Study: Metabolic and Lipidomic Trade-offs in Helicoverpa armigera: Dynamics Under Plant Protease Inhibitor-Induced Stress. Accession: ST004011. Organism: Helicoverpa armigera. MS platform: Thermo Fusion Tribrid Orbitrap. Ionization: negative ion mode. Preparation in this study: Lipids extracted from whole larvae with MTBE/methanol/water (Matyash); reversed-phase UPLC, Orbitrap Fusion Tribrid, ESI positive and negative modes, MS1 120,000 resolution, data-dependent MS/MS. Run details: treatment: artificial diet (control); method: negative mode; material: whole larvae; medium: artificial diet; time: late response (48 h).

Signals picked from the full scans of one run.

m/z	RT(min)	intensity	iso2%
272.036	1.46	3.8e4	-
585.189	1.46	3.5e4	-
511.185	1.46	2.3e4	-
377.195	1.46	2.1e4	-
439.185	1.46	2.1e4	-
433.198	1.46	2.0e4	-
653.177	1.46	1.7e4	-
579.172	1.46	1.6e4	-
669.151	1.46	1.6e4	-
409.133	1.46	1.2e4	-
507.172	1.46	1.1e4	-
419.230	1.46	9.7e3	-
391.262	1.49	5.8e4	-
506.253	1.49	5.7e4	-
341.244	1.49	5.1e4	-
382.260	1.49	3.7e4	-
313.222	1.49	3.5e4	-
281.213	1.49	2.6e4	-
516.274	1.49	1.8e4	-
450.263	1.49	1.4e4	-
721.164	1.49	1.1e4	-
647.159	1.49	1.1e4	-
505.303	1.49	9.6e3	-
523.147	1.49	9.4e3	-
372.231	1.49	9.0e3	-
313.252	1.52	7.7e4	-
353.245	1.52	5.4e4	-
301.239	1.52	3.4e4	-
467.302	1.52	2.9e4	-
451.271	1.52	2.7e4	-
335.223	1.52	2.2e4	-
400.910	1.52	1.7e4	-
683.259	1.52	1.4e4	-
469.318	1.55	8.4e4	-
448.247	1.55	7.0e4	-
386.291	1.55	6.8e4	-
582.342	1.55	6.0e4	-
415.271	1.55	4.3e4	-
316.947	1.55	3.3e4	-
248.961	1.55	2.9e4	-
